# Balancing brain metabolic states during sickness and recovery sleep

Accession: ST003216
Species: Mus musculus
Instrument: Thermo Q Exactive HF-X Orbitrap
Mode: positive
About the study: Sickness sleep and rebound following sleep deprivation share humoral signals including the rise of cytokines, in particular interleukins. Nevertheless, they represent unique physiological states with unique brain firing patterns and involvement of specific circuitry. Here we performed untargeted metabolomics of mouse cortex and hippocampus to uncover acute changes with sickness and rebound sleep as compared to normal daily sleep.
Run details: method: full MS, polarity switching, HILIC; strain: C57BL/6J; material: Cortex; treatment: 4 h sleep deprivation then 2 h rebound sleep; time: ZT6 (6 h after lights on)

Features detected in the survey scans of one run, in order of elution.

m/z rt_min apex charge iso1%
124.097 14.55 2.6e6 - -
124.087 14.55 1.5e6 - -
86.060 14.57 1.2e6 - -
176.964 14.57 2.7e5 - -
176.967 14.59 8.8e5 - -
217.998 14.61 5.6e6 - -
135.101 14.62 2.7e6 - -
114.066 14.64 3.7e6 - -
352.881 14.68 3.3e5 - -
176.952 14.70 8.3e5 - -
176.976 14.72 7.6e5 - -
130.050 14.74 2.3e6 - -
176.990 14.74 7.6e5 - -
176.966 14.76 7.9e5 - -
352.922 14.76 5.0e5 - -
212.089 14.76 4.3e5 - -
176.978 14.76 2.7e5 - -
217.998 14.77 5.5e6 - -
135.101 14.77 2.7e6 - -
98.984 14.79 1.5e6 - -
193.993 14.79 3.3e5 - -
394.891 14.81 8.0e5 - -
176.975 14.83 8.7e5 - -
352.923 14.83 4.6e5 - -
254.948 14.83 4.5e5 - -
212.120 14.83 3.5e5 - -
352.987 14.83 3.3e5 - -
98.984 14.85 1.3e6 - -
194.084 14.87 4.0e6 - -
124.087 14.87 1.4e6 - -
176.953 14.89 8.0e5 - -
212.071 14.89 3.7e5 - -
352.881 14.91 3.5e5 - -
122.081 14.92 3.1e6 - -
98.984 14.92 1.3e6 - -
176.989 14.92 5.9e5 - -
352.923 14.92 4.6e5 - -
104.071 14.94 4.9e6 - -
114.066 14.94 3.4e6 - -
135.101 14.94 2.7e6 - -
136.022 14.94 1.4e6 - -
212.101 14.94 4.2e5 - -
352.947 14.94 4.0e5 - -
194.003 14.94 3.0e5 - -
132.102 14.96 2.4e6 - -
124.087 14.96 1.4e6 - -
212.121 14.96 3.4e5 - -
176.990 15.02 7.5e5 - -
104.070 15.04 4.9e6 - -
217.998 15.04 4.9e6 - -
135.101 15.06 2.6e6 - -
114.066 15.07 3.9e6 - -
411.917 15.09 4.1e5 - -
98.984 15.11 1.3e6 - -
176.989 15.11 7.2e5 - -
176.990 15.13 8.2e5 - -
212.089 15.13 4.1e5 - -
193.993 15.13 3.0e5 - -
124.097 15.15 2.2e6 - -
217.998 15.19 4.9e6 - -
212.099 15.19 9.1e5 - -
194.001 15.19 7.2e5 1 11
194.085 15.21 3.6e6 - -
98.984 15.24 1.3e6 - -
176.967 15.24 8.7e5 - -
352.922 15.24 5.2e5 - -
212.090 15.24 4.4e5 - -
193.993 15.24 3.8e5 - -
392.915 15.24 2.7e5 - -
114.066 15.26 3.3e6 - -
176.952 15.26 7.6e5 - -
193.976 15.26 2.9e5 - -
135.101 15.28 2.7e6 - -
132.102 15.30 2.2e6 - -
124.087 15.32 1.3e6 - -
728.806 15.32 8.9e5 - -
904.770 15.32 8.0e5 - -
176.990 15.32 7.4e5 - -
352.947 15.32 3.8e5 - -
236.938 15.32 3.4e5 - -
124.087 15.37 1.2e6 - -
98.984 15.41 1.3e6 - -
193.993 15.43 3.2e5 - -
130.050 15.45 2.2e6 - -
212.089 15.45 4.1e5 - -
193.994 15.45 2.8e5 - -
176.967 15.47 6.8e5 - -
86.060 15.49 1.2e6 - -
176.976 15.49 8.0e5 - -
114.066 15.51 3.4e6 - -
130.050 15.52 2.2e6 - -
214.927 15.52 5.3e5 - -
352.946 15.52 4.0e5 - -
352.883 15.52 3.1e5 - -
104.070 15.54 4.7e6 - -
198.953 15.54 4.4e6 - -
136.062 15.54 2.0e6 - -
194.084 15.56 4.3e6 - -
122.081 15.56 2.9e6 - -
176.977 15.56 4.5e5 - -
124.087 15.58 1.3e6 - -
176.951 15.58 4.5e5 - -
212.071 15.62 3.4e5 - -
193.977 15.62 2.8e5 - -
98.984 15.64 1.2e6 - -
176.976 15.64 7.7e5 - -
352.948 15.64 4.0e5 - -
176.978 15.64 2.5e5 - -
390.890 15.64 2.4e5 - -
217.998 15.67 5.3e6 - -
122.081 15.67 2.9e6 - -
194.084 15.69 4.0e6 - -
114.066 15.69 3.2e6 - -
176.990 15.69 6.3e5 - -
902.808 15.69 5.2e5 - -
176.953 15.69 4.9e5 - -
212.101 15.71 3.6e5 - -
213.095 15.71 3.0e5 - -
550.880 15.73 4.1e6 1 4
726.845 15.73 1.3e6 - -
574.826 15.73 4.0e5 - -
130.050 15.75 2.1e6 - -
924.790 15.75 5.2e5 - -
396.886 15.75 2.6e5 - -
572.862 15.77 3.4e6 1 4
748.826 15.77 1.4e6 - -
946.772 15.77 4.9e5 - -
596.808 15.77 2.6e5 - -
438.855 15.77 2.5e5 - -
594.844 15.79 2.6e6 - -
770.808 15.79 9.9e5 - -
176.967 15.79 4.8e5 - -
202.924 15.79 3.7e5 - -
418.880 15.81 5.2e6 - -
616.826 15.81 2.3e6 - -
792.790 15.81 1.0e6 - -
814.772 15.81 7.8e5 - -
440.862 15.83 3.9e6 - -
462.844 15.83 3.0e6 - -
130.050 15.83 2.1e6 - -
638.808 15.83 1.9e6 - -
660.790 15.83 1.4e6 - -
682.772 15.83 1.3e6 - -
836.754 15.83 5.9e5 - -
858.736 15.83 5.5e5 - -
880.718 15.83 5.5e5 - -
902.700 15.83 3.7e5 - -
135.101 15.84 3.1e6 - -
132.102 15.84 2.6e6 - -
484.826 15.84 1.4e6 - -
546.827 15.84 9.5e5 - -
766.754 15.84 4.7e5 - -
630.809 15.84 4.5e5 - -
704.754 15.84 4.4e5 - -
568.809 15.84 4.4e5 - -
788.736 15.84 2.7e5 - -
261.961 15.86 8.7e5 - -
590.790 15.86 6.3e5 - -
506.808 15.86 6.2e5 - -
410.881 15.86 6.2e5 - -
494.863 15.86 5.8e5 - -
736.773 15.86 2.8e5 - -
283.943 15.86 2.7e5 - -
652.791 15.86 2.7e5 - -
674.773 15.86 2.5e5 - -
286.881 15.88 4.2e6 - -
348.881 15.88 6.7e5 - -
578.846 15.88 4.5e5 - -
696.755 15.88 3.8e5 - -
612.773 15.88 3.3e5 - -
282.909 15.88 2.8e5 - -
718.737 15.88 2.6e5 - -
326.873 15.90 2.8e6 - -
392.845 15.90 2.0e6 - -
432.837 15.90 1.3e6 - -
370.863 15.90 6.0e5 - -
538.827 15.90 5.8e5 - -
498.809 15.90 5.3e5 - -
582.791 15.90 4.9e5 - -
644.792 15.90 4.8e5 - -
600.828 15.90 4.3e5 - -
454.845 15.90 4.2e5 - -
622.809 15.90 4.1e5 - -
666.774 15.92 6.5e5 - -
560.809 15.92 5.7e5 - -
688.755 15.92 4.8e5 - -
538.802 15.92 4.4e5 - -
604.773 15.92 4.2e5 - -
706.792 15.92 3.7e5 - -
768.792 15.92 3.6e5 - -
432.863 15.92 3.4e5 - -
516.845 15.92 3.4e5 - -
516.820 15.92 3.1e5 - -
662.828 15.92 2.7e5 - -
750.756 15.92 2.5e5 - -
128.941 15.94 5.7e5 - -
684.810 15.94 4.7e5 - -
128.950 15.94 4.2e5 - -
472.827 15.94 3.9e5 - -
212.033 15.94 3.8e5 - -
669.820 15.94 3.1e5 - -
852.775 15.94 2.5e5 - -
234.077 15.96 2.5e6 1 9
592.828 15.96 4.3e5 - -
674.838 15.96 4.2e5 - -
742.811 15.96 3.7e5 - -
419.845 15.96 2.6e5 - -
358.918 15.98 1.2e6 - -
592.803 15.98 9.5e5 - -
128.965 15.98 8.4e5 - -
402.882 15.98 8.2e5 - -
486.864 15.98 6.4e5 - -
636.792 15.98 5.2e5 - -
590.856 15.98 3.7e5 - -
658.828 15.98 3.6e5 - -
466.842 15.98 3.5e5 - -
800.811 15.98 3.4e5 - -
647.837 15.98 3.4e5 - -
476.827 15.98 3.3e5 - -
694.847 15.98 3.1e5 - -
627.828 15.98 3.1e5 - -
393.864 15.98 3.0e5 - -
837.784 15.98 2.6e5 - -
728.774 15.98 2.6e5 - -
128.949 15.98 2.5e5 - -
758.820 15.98 2.5e5 - -
884.794 15.98 2.4e5 - -
711.810 15.98 2.4e5 - -
380.874 15.99 4.8e6 1 4
446.846 15.99 4.1e6 1 4
274.936 15.99 2.3e6 - -
124.097 15.99 2.2e6 1 5
486.838 15.99 2.1e6 1 5
318.900 15.99 2.1e6 - -
526.883 15.99 1.1e6 - -
424.864 15.99 1.0e6 - -
212.936 15.99 8.9e5 - -
658.774 15.99 7.9e5 - -
632.847 15.99 7.7e5 - -
530.828 15.99 6.4e5 - -
654.829 15.99 5.2e5 - -
614.810 15.99 5.1e5 - -
716.829 15.99 5.0e5 - -
508.846 15.99 4.4e5 - -
442.900 15.99 4.1e5 - -
610.865 15.99 4.1e5 - -
676.811 15.99 3.8e5 - -
435.855 15.99 3.8e5 - -
621.856 15.99 3.7e5 - -
698.792 15.99 3.7e5 - -
753.802 15.99 3.5e5 - -
358.892 15.99 3.4e5 - -
738.811 15.99 3.3e5 - -
700.819 15.99 3.2e5 - -
663.847 15.99 3.1e5 - -
579.865 15.99 3.1e5 - -
601.846 15.99 2.9e5 - -
685.829 15.99 2.9e5 - -
822.793 15.99 2.9e5 - -
720.774 15.99 2.8e5 - -
705.838 15.99 2.7e5 - -
492.824 15.99 2.7e5 - -
643.838 15.99 2.6e5 - -
541.819 15.99 2.5e5 - -
552.810 16.01 2.1e6 - -
296.918 16.01 2.0e6 - -
105.042 16.01 1.9e6 - -
106.972 16.01 1.7e6 - -
208.938 16.01 1.5e6 - -
380.900 16.01 1.2e6 - -
252.928 16.01 8.1e5 - -
570.846 16.01 6.2e5 - -
548.865 16.01 6.0e5 - -
464.882 16.01 5.4e5 - -
157.084 16.01 2.9e5 - -
326.899 16.01 2.8e5 - -
314.902 16.01 2.7e5 - -
689.828 16.01 2.5e5 - -
78.956 16.05 1.2e6 - -
462.820 16.09 8.9e5 - -
502.812 16.09 6.0e5 - -
84.911 16.09 6.0e5 - -
568.784 16.09 4.3e5 - -
250.892 16.11 3.0e6 - -
290.884 16.11 2.4e6 - -
356.856 16.11 1.5e6 - -
396.848 16.11 1.1e6 - -
79.990 16.11 9.1e5 - -
408.819 16.11 5.5e5 - -
334.873 16.11 4.1e5 - -
312.892 16.11 4.1e5 - -
448.811 16.11 3.6e5 - -
542.857 16.11 3.0e5 - -
224.912 16.11 2.5e5 - -
78.956 16.13 5.5e6 - -
184.920 16.13 3.7e6 - -
280.873 16.13 1.8e6 - -
200.894 16.13 1.3e6 - -
302.855 16.13 1.0e6 - -
372.829 16.13 8.3e5 - -
412.822 16.13 6.9e5 - -
342.847 16.13 6.8e5 - -
478.794 16.13 5.5e5 - -
146.165 16.13 4.1e5 - -
290.910 16.13 3.8e5 - -
424.792 16.13 3.6e5 - -
426.855 16.13 2.7e5 - -
464.785 16.13 2.6e5 - -
228.910 16.13 2.5e5 - -
186.918 16.13 2.4e5 - -
94.930 16.14 4.1e6 - -
214.927 16.14 3.7e6 - -
266.865 16.14 2.1e6 - -
258.891 16.14 2.0e6 - -
306.858 16.14 1.3e6 - -
318.828 16.14 6.8e5 - -
388.803 16.14 6.4e5 - -
428.796 16.14 4.6e5 - -
358.821 16.14 4.6e5 - -
350.847 16.14 2.6e5 - -
268.863 16.14 2.6e5 - -
236.909 16.16 3.6e6 - -
200.894 16.16 2.4e6 - -
296.847 16.16 1.1e6 - -
322.832 16.16 9.7e5 - -
404.777 16.16 5.8e5 - -
80.954 16.16 4.7e5 - -
444.770 16.16 4.2e5 - -
374.795 16.16 3.8e5 - -
328.866 16.16 3.2e5 - -
306.884 16.16 3.1e5 - -
440.767 16.16 3.0e5 - -
202.892 16.16 2.8e5 - -
252.047 16.16 2.5e5 - -
252.883 16.18 4.0e6 - -
282.839 16.18 2.1e6 - -
274.865 16.18 1.9e6 - -
338.806 16.18 8.4e5 - -
334.802 16.18 5.9e5 - -
122.945 16.18 5.9e5 - -
390.769 16.18 4.0e5 - -
284.837 16.18 3.5e5 - -
276.863 16.18 2.8e5 - -
460.744 16.18 2.8e5 - -
382.795 16.18 2.8e5 - -
344.840 16.18 2.6e5 - -
312.820 16.20 1.2e6 - -
420.751 16.20 6.1e5 - -
218.866 16.20 4.8e5 - -
322.858 16.20 4.8e5 - -
260.857 16.20 3.2e5 - -
474.777 16.20 2.9e5 - -
298.813 16.22 2.6e6 - -
216.868 16.22 2.4e6 - -
354.779 16.22 1.1e6 - -
300.811 16.22 6.6e5 - -
350.776 16.22 6.3e5 - -
360.813 16.22 4.4e5 - -
406.742 16.22 3.7e5 - -
356.778 16.22 3.6e5 - -
492.692 16.22 3.2e5 - -
438.723 16.22 3.1e5 - -
422.814 16.22 2.6e5 - -
132.102 16.24 2.1e6 - -
436.725 16.24 7.7e5 - -
622.726 16.24 3.6e5 - -
398.769 16.24 3.6e5 - -
498.726 16.24 2.8e5 - -
79.990 16.26 3.8e6 1 2
176.894 16.26 3.6e5 - -
574.637 16.26 2.8e5 - -
138.919 16.28 4.6e6 - -
140.918 16.28 6.4e5 - -
340.830 16.28 5.9e5 - -
514.699 16.28 4.7e5 - -
232.040 16.28 4.5e5 - -
640.698 16.28 4.3e5 - -
94.937 16.28 3.2e5 - -
94.922 16.28 3.1e5 - -
314.787 16.29 4.9e6 1 2
232.842 16.29 2.6e6 - -
338.832 16.29 2.3e6 - -
370.753 16.29 1.8e6 - -
376.787 16.29 1.3e6 - -
276.831 16.29 1.0e6 - -
243.980 16.29 9.9e5 - -
94.931 16.29 9.4e5 - -
638.700 16.29 8.5e5 - -
372.752 16.29 8.1e5 - -
414.743 16.29 7.3e5 - -
234.840 16.29 6.7e5 - -
180.871 16.29 6.7e5 - -
508.666 16.29 4.9e5 - -
538.744 16.29 4.8e5 - -
198.923 16.29 4.4e5 - -
212.099 16.29 3.7e5 - -
94.931 16.29 3.7e5 - -
592.609 16.29 3.4e5 - -
278.829 16.29 3.2e5 - -
478.741 16.29 3.1e5 - -
